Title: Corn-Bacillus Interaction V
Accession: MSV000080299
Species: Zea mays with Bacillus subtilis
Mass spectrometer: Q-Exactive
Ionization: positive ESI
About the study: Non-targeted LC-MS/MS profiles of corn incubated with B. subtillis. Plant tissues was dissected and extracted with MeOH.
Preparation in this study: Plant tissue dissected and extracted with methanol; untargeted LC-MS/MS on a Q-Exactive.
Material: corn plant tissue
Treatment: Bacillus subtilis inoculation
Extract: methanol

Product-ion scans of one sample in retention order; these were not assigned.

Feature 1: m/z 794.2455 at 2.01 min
strong (>30%): 196.0604 224.0554 242.0658
medium (5-30%): 166.0499 181.0369 194.0448 197.0639 212.0553 225.0592 243.0690
weak (<5%): 85.0285 137.0471 153.0544 195.0486

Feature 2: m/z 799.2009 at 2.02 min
strong (>30%): 185.0420 231.0475 426.1006
medium (5-30%): 186.0455 191.0552 203.0525 396.0903 427.1038
weak (<5%): 166.0500 209.9850 232.0507 246.0373 266.9818 495.0826

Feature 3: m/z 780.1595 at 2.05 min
strong (>30%): 185.0421 231.0475 396.0905
medium (5-30%): 145.0305 166.0501 177.0546 186.0484 194.0452 199.0396 203.0530 224.0591 299.0602 379.0943 397.0934

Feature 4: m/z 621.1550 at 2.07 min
strong (>30%): 185.0420 231.0475 396.0901
medium (5-30%): 137.0250 186.0487 203.0525 219.0213 232.0545 287.0546 329.0615 356.1128 357.0617 371.0655 397.0927

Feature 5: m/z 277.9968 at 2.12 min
strong (>30%): 84.9598
medium (5-30%): 86.0964 102.9702 120.9808 277.9964
weak (<5%): 85.9631 192.0629 194.0125 212.0229 220.0582 240.0177 248.0527 258.0281 268.0120

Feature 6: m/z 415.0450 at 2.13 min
strong (>30%): 84.9598 240.0178 258.0281 268.0124
medium (5-30%): 102.9702 194.0124 215.0224 216.1231 222.9915 241.0017 269.0164 286.0227 387.0497 415.0443

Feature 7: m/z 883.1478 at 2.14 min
strong (>30%): 84.9598 224.0230 240.0178 258.0282
medium (5-30%): 102.9702 120.9808 194.0123 212.0230 214.0150 222.9914 241.0047 242.0337 277.9966 296.0069

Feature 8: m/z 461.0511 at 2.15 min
strong (>30%): 84.9598 211.0718 224.0231 240.0177 242.0335 258.0281 277.9968 296.0069
medium (5-30%): 102.9702 166.0500 194.0125 208.9996 212.0229 228.0179

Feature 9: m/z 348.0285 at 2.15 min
strong (>30%): 181.9898 209.9848 239.9958 255.9899 265.9741
medium (5-30%): 151.9793 210.9875 212.0010 212.9853 221.9849 225.9798 237.9794 307.0002 325.0114

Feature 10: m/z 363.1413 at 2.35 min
strong (>30%): 363.1415
medium (5-30%): 136.0620 203.0525 278.1790
weak (<5%): 102.0920 120.0820 138.0564 149.0252 171.1517 204.0582 219.1520 260.1667 278.1476 347.2332

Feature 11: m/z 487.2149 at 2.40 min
strong (>30%): 487.2144
medium (5-30%): 86.0972 163.0411
weak (<5%): 79.9900 85.0294 155.1089 166.0513 234.9928 259.0813 282.1512 306.6730 325.1654

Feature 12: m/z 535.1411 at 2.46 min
strong (>30%): 287.0544
medium (5-30%): 86.0973 287.0258 288.0579 481.1230
weak (<5%): 89.0606 379.0867 391.0854 431.1953 433.0990 451.1110 499.1314 517.1482 517.2305

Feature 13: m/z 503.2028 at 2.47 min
strong (>30%): 503.2093
medium (5-30%): 86.0973 89.0607 133.0874 137.0614 140.0691 147.0457 163.0393 377.0238 429.2173 431.1981 485.1992
weak (<5%): 311.1303 473.2060

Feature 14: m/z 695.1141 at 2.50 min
strong (>30%): 158.9967 161.0121 219.0177 377.0176 631.0983 649.1060
medium (5-30%): 143.0031 177.0072 185.0145 201.0099 378.0273 395.0280 485.0482 650.1198

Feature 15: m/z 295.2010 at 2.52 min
strong (>30%): 295.2009
medium (5-30%): 88.9526 166.0499 232.9282 246.0355 260.1687 272.0393 274.0300 277.1906
weak (<5%): 163.0387 165.0424 200.0300 250.9388 278.1783

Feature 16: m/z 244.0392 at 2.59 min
strong (>30%): 198.0072
medium (5-30%): 86.0974 179.9966 199.0110 216.0179
weak (<5%): 113.0355 152.0034 161.9878 166.0522 169.0875 184.0986 197.0133 209.1194 221.0264

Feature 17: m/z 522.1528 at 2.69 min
strong (>30%): 263.0662 376.0859 419.1287 447.1226 522.1552
medium (5-30%): 86.0972 140.0699 177.0563 209.0837 247.0461 330.0835 377.0954 378.1018 448.1299

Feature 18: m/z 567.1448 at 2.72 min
strong (>30%): 138.0549 166.0499
medium (5-30%): 110.0612 167.0533 194.0447
weak (<5%): 95.0500 97.0294 122.0600 123.0440 127.0405 139.0598 195.0508 301.0380 447.3531

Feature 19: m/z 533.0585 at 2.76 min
strong (>30%): 361.0233 487.0547
medium (5-30%): 287.0542 343.0120 362.0264 379.0329 403.0331 429.0560 431.1883 488.0563 505.0750
weak (<5%): 102.0923 325.0076 385.0312

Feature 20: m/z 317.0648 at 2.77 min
strong (>30%): 317.0651
medium (5-30%): 272.0912 302.0414
weak (<5%): 84.0453 84.9605 86.0973 153.0200 163.0410 245.0460 273.0434 274.0508 274.1066 285.0437 303.0494

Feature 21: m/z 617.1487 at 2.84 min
strong (>30%): 453.0782 617.1475
medium (5-30%): 166.0510 194.0474 333.0406 341.0706 349.0388 351.0538 361.0273 379.0424 381.0646 435.0753 454.0890 573.2062

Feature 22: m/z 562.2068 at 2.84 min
strong (>30%): 313.0698 337.0760 363.0863 381.0969 415.1534 417.1171
medium (5-30%): 85.0285 262.0889 283.0592 314.0736 337.1265 382.1005 399.1078 416.1566

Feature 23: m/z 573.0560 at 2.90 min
strong (>30%): 361.0233
medium (5-30%): 85.0294 140.0701 343.0126 362.0267 379.0338 403.0388 487.0553 488.0669 511.0656
weak (<5%): 325.0060 360.9814 411.0771 505.0756

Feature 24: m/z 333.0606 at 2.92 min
strong (>30%): 137.0233 273.0388
medium (5-30%): 255.1125 274.0425 288.0857
weak (<5%): 223.0259 256.1165 260.0943 272.9976 275.0497 301.0381 301.1223 316.0834 333.0590

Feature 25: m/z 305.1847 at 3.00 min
strong (>30%): 204.0655 236.0916 275.0658
medium (5-30%): 166.0500 190.0498 222.0762 227.0677 243.0438 261.0503 286.0864 287.0576 287.0894 287.1742 305.1839

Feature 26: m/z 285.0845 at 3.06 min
strong (>30%): 188.0318 216.0269 285.0841
medium (5-30%): 98.0602 120.0420
weak (<5%): 81.0706 84.9601 92.0479 114.0381 147.1179 189.0375 211.1352 217.0342 240.9134

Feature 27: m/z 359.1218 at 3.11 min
strong (>30%): 221.0898
medium (5-30%): 146.0576 156.1020 178.0838 196.0948 221.0694 222.0935
weak (<5%): 81.0707 114.0922 147.0625 149.0971 164.0707 189.0660 311.1505

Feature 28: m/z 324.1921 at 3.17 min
strong (>30%): 166.0500 306.1669
medium (5-30%): 167.0557 230.1199 248.1323 279.1332 307.1688
weak (<5%): 81.0705 138.0564 163.0408 232.9316 250.9415 264.1227 280.1594

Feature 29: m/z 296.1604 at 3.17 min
strong (>30%): 166.0527 232.9325 250.9433
medium (5-30%): 84.9609 138.0570 144.0830 158.9305 167.0536 176.9413 204.9369 214.9175 238.1480 279.1387 279.2118

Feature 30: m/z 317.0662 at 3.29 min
strong (>30%): 257.0441
medium (5-30%): 121.0283 255.0755 258.0481 287.1020 317.0632
weak (<5%): 84.9603 122.0328 223.0262 227.0845 229.0526 257.0187 271.0749 285.1250

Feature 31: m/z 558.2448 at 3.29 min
strong (>30%): 231.1492 263.1386 393.2014
medium (5-30%): 232.1527 309.0912 394.2061 395.0771 413.0865
weak (<5%): 140.0694 166.0515 264.1453 265.0996 283.0636 325.0757

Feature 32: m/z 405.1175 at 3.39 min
strong (>30%): 331.0808 405.1176
medium (5-30%): 136.0634 315.0484 316.0565 332.0844
weak (<5%): 81.0707 86.0970 120.0820 194.0457 270.0563 317.0643 333.0911 337.0048

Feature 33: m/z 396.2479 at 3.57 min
strong (>30%): 166.0865 168.1022
medium (5-30%): 154.0885 169.1074 317.1839
weak (<5%): 105.0706 121.1023 125.0969 135.1176 140.0697 145.1025 167.0910 249.8250 254.1781

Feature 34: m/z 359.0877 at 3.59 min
strong (>30%): 166.0499
medium (5-30%): 138.0550 167.0536 194.0448
weak (<5%): 95.0498 110.0612 122.0611 123.0451 123.0814 150.0564 195.0506 221.0592 224.9429

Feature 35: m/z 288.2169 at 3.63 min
strong (>30%): 90.9767 242.1050 257.1284
medium (5-30%): 109.0295 124.0885 127.0406 200.0975 212.1072 220.9353 228.0928 229.0974 229.1332 243.1121 258.1325

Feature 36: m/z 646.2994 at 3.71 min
strong (>30%): 499.2473 500.2501
medium (5-30%): 76.0218 116.0167 162.0219 179.0486 231.0435 233.0588 335.1665 346.1840 371.1708 378.2089 481.2383 571.2705

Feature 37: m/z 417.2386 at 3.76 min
strong (>30%): 417.2380
medium (5-30%): 90.9774 279.2063 280.2143
weak (<5%): 123.1179 166.0515 220.9359 242.2138 269.1218 282.9074 287.1301 300.9190 315.1247 333.1370

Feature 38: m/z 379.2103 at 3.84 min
strong (>30%): 254.1748 379.2091
medium (5-30%): 255.1781
weak (<5%): 81.0705 83.0862 93.0704 107.0864 119.0864 121.1020 123.1177 140.1087 236.1662 269.1766 325.0953

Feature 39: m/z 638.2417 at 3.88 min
strong (>30%): 312.0497 349.1690 638.2415
medium (5-30%): 201.0208 219.0327 222.0586 268.0641 294.0433 330.0602 331.1576 365.1535 383.1638 509.1988 563.2206

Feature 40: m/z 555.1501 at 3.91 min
strong (>30%): 177.0548 284.0674 299.0545 329.0651 331.0803 555.1494
medium (5-30%): 145.0303 169.0516 181.0521 208.0755 312.0681 315.0546 330.0733 332.0894

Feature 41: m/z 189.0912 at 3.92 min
strong (>30%): 105.9631 139.9823 155.0361 167.9793 189.0936
medium (5-30%): 88.9531 116.9674 146.0322 148.0885 149.0253 149.9546 164.0435 165.9827 167.9647

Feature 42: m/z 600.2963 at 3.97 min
strong (>30%): 170.0995 282.1520 453.2415 455.2568
medium (5-30%): 81.0708 95.0855 168.0864 270.1068 272.1184 277.2154 350.2213 352.2321 384.1707 454.2453

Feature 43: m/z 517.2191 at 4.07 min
strong (>30%): 405.2248 406.2278
medium (5-30%): 134.9833 137.0598 349.1981 517.2181
weak (<5%): 147.0460 277.1828 305.1055 403.1841 405.1767 407.2401 423.2390 471.1706

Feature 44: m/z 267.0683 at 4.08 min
strong (>30%): 223.0061 238.0293 267.0682
medium (5-30%): 81.0706 93.0708 121.1025 236.0500 239.0335 250.1819
weak (<5%): 79.0550 95.0863 220.9087 224.0131 235.0451

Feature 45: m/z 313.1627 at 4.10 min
strong (>30%): 209.1147
medium (5-30%): 84.9603 192.9135 210.1183 232.9322 236.1677 248.9007 266.9149
weak (<5%): 81.0343 109.1020 194.1553 202.1099 204.9346 210.9235

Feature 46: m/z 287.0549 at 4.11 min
strong (>30%): 90.9766 287.0544
medium (5-30%): 220.9345
weak (<5%): 84.9605 124.0883 137.0607 153.0192 165.1157 186.9708 222.9007 240.9140 242.9106 256.0636 276.1031

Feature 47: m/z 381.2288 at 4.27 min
strong (>30%): 363.2140 381.2253
medium (5-30%): 364.2187
weak (<5%): 81.0703 93.0708 95.0496 95.0862 107.0864 119.0861 140.0710 239.1297 283.1251 336.8998 340.8373

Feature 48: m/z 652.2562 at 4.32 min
strong (>30%): 312.0493 652.2556
medium (5-30%): 191.0179 201.0206 219.0323 222.0581 255.0344 268.0634 328.1061 330.0663 379.1661 523.2233 524.2228 577.2292

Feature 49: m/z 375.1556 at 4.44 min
strong (>30%): 375.1565
medium (5-30%): 197.0610 311.1290
weak (<5%): 81.0707 83.0863 95.0859 105.0706 107.0864 145.1022 165.0725 247.1143 293.1201 343.1601 357.1735

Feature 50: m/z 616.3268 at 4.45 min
strong (>30%): 170.0998 469.2728 470.2760
medium (5-30%): 81.0700 231.0433 272.1185 273.1246 277.2156 366.2462 471.2734 541.2935
weak (<5%): 95.0855 216.0563 384.2563

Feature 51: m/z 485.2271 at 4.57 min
strong (>30%): 373.2350
medium (5-30%): 90.9772 134.9819 275.2037 374.2394 469.2421 485.2281
weak (<5%): 105.0709 121.1021 135.1179 149.0975 163.1127 179.1455 220.9374

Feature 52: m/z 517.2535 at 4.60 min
strong (>30%): 405.2609
medium (5-30%): 134.9819 140.0698 349.2417 406.2646 517.2505
weak (<5%): 81.0706 83.0863 113.0004 123.1180 209.0207 330.2547 407.2698 423.2764

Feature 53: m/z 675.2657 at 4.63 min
strong (>30%): 675.2668
medium (5-30%): 497.1840 498.1932 643.2535 644.2444 645.2521 657.2688
weak (<5%): 140.0692 471.0631 511.2061 534.7361 556.2039 646.2697 658.2659

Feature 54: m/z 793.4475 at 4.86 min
strong (>30%): 437.1933
medium (5-30%): 379.2458 438.1967
weak (<5%): 380.2482 438.1388 439.2012

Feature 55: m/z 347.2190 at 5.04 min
strong (>30%): 347.2193
weak (<5%): 277.1448

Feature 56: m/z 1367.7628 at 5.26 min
strong (>30%): 134.9817 471.2478
medium (5-30%): 337.2731 338.2766 359.2556 472.2513
weak (<5%): 81.0700 83.0856 95.0855 109.1012 121.1013 209.0184 360.2588 473.2528

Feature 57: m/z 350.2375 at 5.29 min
strong (>30%): 350.2382
weak (<5%): 81.0707 93.0707 95.0855 105.0710 107.0866 109.0657 109.1020 119.0870 135.0804 135.1183 235.1338 249.1496 308.2589

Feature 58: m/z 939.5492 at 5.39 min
strong (>30%): 556.1957 557.1978 629.2245 630.2272
medium (5-30%): 497.1807 498.1844 524.1677 558.1960 569.2027 597.1981 631.2260 661.2505 662.2538 663.2515

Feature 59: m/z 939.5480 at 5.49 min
strong (>30%): 556.1957 557.1978 629.2247 630.2274
medium (5-30%): 497.1809 498.1841 524.1674 558.1963 569.2034 597.2000 631.2256 661.2507 662.2535 663.2519

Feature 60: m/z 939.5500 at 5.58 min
strong (>30%): 556.1956 557.1978 629.2246 630.2271
medium (5-30%): 497.1813 498.1841 524.1657 558.1964 569.2028 570.2059 597.1993 631.2258 661.2507 662.2529

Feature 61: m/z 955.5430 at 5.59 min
strong (>30%): 513.1763 555.1874 556.1898 572.1911 617.2245 627.2092 628.2114 645.2194 646.2224 677.2457 678.2481
medium (5-30%): 514.1893 523.1754 573.1929

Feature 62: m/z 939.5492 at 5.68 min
strong (>30%): 556.1956 557.1980 629.2246 630.2272
medium (5-30%): 497.1811 498.1835 524.1684 558.1962 569.2039 570.2065 597.1995 631.2259 661.2507 662.2533

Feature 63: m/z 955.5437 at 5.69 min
strong (>30%): 513.1763 555.1870 556.1902 572.1899 573.1935 627.2092 628.2106 645.2195 646.2219 677.2452 678.2485
medium (5-30%): 514.1898 523.1773 617.2250

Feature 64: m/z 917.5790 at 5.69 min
strong (>30%): 551.2656 552.2704 639.2828
medium (5-30%): 479.2460 537.2477 553.2752 579.2618 589.2456 590.2502 607.2567 621.2724 622.2737 640.2844 917.5770

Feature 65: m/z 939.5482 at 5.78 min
strong (>30%): 556.1956 557.1978 629.2245 630.2271 661.2509
medium (5-30%): 497.1805 498.1841 524.1663 558.1964 569.2043 597.1987 631.2258 662.2534 663.2507

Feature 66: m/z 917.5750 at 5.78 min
strong (>30%): 551.2655 552.2711 621.2711 622.2753 639.2816
medium (5-30%): 458.2096 503.2448 553.2780 565.2455 579.2601 589.2437 590.2489 640.2856 917.5781

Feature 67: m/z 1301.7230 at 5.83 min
strong (>30%): 639.2812 640.2843
medium (5-30%): 422.2524 465.2266 503.2447 507.2738 508.2822 535.2709 536.2700 552.2728 553.2751 579.2593 580.2778 621.2717

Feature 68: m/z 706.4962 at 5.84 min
strong (>30%): 383.1406 439.2029 495.2656 551.3280 607.3908
medium (5-30%): 327.0776 384.1440 440.2065 496.2686 552.3312 608.3940 663.4534 664.4569
weak (<5%): 134.9816

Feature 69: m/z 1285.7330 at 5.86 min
strong (>30%): 545.2544 605.2761 623.2862 624.2893
medium (5-30%): 546.2573 573.2491 606.2791
weak (<5%): 177.0548 459.2264 485.2325 535.2708 547.2592 574.2529 625.2931

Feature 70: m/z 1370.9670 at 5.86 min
strong (>30%): 439.2030 495.2656 496.2686 551.3280 607.3906 663.4536 664.4569
medium (5-30%): 383.1409 440.2062 497.2715 552.3309 608.3947 665.4609 708.5138

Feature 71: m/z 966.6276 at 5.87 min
strong (>30%): 259.1690
medium (5-30%): 203.1066 260.1724
weak (<5%): 161.0986 163.1138 188.0858 204.1131 219.1747 259.1312 259.1435 390.1812 404.1977 447.3538

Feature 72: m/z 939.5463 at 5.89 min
strong (>30%): 556.1953 557.1977 629.2245 630.2271 661.2508
medium (5-30%): 497.1806 498.1850 524.1672 558.1965 569.2041 597.1992 631.2256 662.2531 663.2532

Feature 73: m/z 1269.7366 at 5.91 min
strong (>30%): 607.2913 608.2943
medium (5-30%): 547.2700 548.2729
weak (<5%): 460.2244 461.2319 462.2364 473.2336 575.2665 609.2971

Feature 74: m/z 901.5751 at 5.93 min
strong (>30%): 531.2382 563.2663 591.2603 592.2637 623.2844
medium (5-30%): 485.2341 503.2441 515.2446 532.2424 559.2327 564.2698 605.2390 624.2867 625.2675

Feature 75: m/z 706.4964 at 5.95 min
strong (>30%): 439.2028 495.2654 551.3279 607.3906 663.4531
medium (5-30%): 327.0773 383.1404 384.1438 440.2062 496.2685 552.3312 608.3943 664.4567
weak (<5%): 595.4714

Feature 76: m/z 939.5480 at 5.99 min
strong (>30%): 556.1954 557.1978 629.2243 630.2270 661.2504
medium (5-30%): 497.1811 498.1838 524.1663 558.1965 569.2036 597.1995 631.2256 662.2533 663.2518

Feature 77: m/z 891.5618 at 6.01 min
strong (>30%): 423.2180 424.2221 539.2418 570.2631 571.2541 572.2574 612.2575 613.2637 614.2666
medium (5-30%): 495.2397 496.2449 527.2662 569.2774 891.5634

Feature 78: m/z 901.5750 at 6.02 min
strong (>30%): 531.2390 545.2174 563.2667 591.2603 592.2639 605.2392 623.2853
medium (5-30%): 515.2448 532.2419 546.2206 559.2336 564.2698 606.2428 624.2869

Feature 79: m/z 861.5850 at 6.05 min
strong (>30%): 535.2338 536.2385 582.2831 583.2905 584.2950 861.5862
medium (5-30%): 449.2065 463.2116 464.2181 475.2127 517.2324 551.2641 552.2692 636.5887

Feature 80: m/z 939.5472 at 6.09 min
strong (>30%): 556.1957 557.1980 629.2244 630.2272
medium (5-30%): 497.1812 498.1841 524.1663 558.1967 569.2035 570.2068 597.1993 631.2249 661.2509 662.2536

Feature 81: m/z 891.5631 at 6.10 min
strong (>30%): 423.2179 424.2215 539.2413 569.2711 570.2620 571.2544 572.2579 612.2574 613.2639 614.2679
medium (5-30%): 495.2396 496.2464 527.2659 891.5612

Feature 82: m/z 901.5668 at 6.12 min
strong (>30%): 531.2388 545.2175 563.2667 591.2601 592.2633 605.2392 606.2422 623.2810
medium (5-30%): 485.2332 515.2447 532.2416 546.2206 559.2336 564.2693

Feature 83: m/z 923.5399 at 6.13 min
strong (>30%): 537.2256 538.2286 551.2049 645.2421 923.5492
medium (5-30%): 539.2327 552.2080 556.1959 595.2073 601.2378 613.2465 614.2495 629.2242 646.2466

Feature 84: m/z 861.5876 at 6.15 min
strong (>30%): 463.2131 535.2332 582.2841 583.2914 584.2950 861.5907
medium (5-30%): 449.2057 464.2176 475.2127 479.2453 519.2387 536.2396 551.2659 552.2684

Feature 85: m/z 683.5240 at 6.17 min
strong (>30%): 308.1485
medium (5-30%): 95.0856 216.1389 217.1254 218.1575 234.1489 244.1334 262.1437 280.1532 290.1381 309.1520 326.1657 364.2128 573.4870

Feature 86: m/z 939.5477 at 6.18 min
strong (>30%): 556.1956 557.1979 629.2245 630.2271
medium (5-30%): 497.1816 498.1836 524.1671 558.1968 569.2032 597.2003 631.2254 661.2509 662.2535
weak (<5%): 570.2070

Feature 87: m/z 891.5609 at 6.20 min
strong (>30%): 423.2181 570.2445 571.2542 572.2589 612.2579 613.2634 614.2686
medium (5-30%): 424.2221 495.2382 509.2285 539.2415 569.2656 849.5552 891.5625

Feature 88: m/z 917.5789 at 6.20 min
strong (>30%): 465.2286 503.2441 504.2479 521.2560 552.2730 565.2446 566.2486 579.2604 580.2650 581.2393 639.2820 640.2860 917.5801
medium (5-30%): 859.5363

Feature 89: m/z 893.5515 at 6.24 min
strong (>30%): 539.2414 540.2443
medium (5-30%): 615.2584 893.5543
weak (<5%): 510.2025 538.2446 541.2463 570.2703 571.2640 572.2698 583.2452 613.2646 614.2615 616.2627

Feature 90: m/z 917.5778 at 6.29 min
strong (>30%): 503.2441 504.2477 521.2546 552.2736 565.2445 566.2479 579.2603 580.2643 607.2552 639.2823 640.2858 917.5764
medium (5-30%): 465.2286 885.5522

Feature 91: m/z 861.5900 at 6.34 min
strong (>30%): 463.2117 535.2339 536.2382 582.2845 583.2914 584.2949 861.5897
medium (5-30%): 449.1973 464.2151 475.2138 517.2238 551.2668 552.2064 552.2820
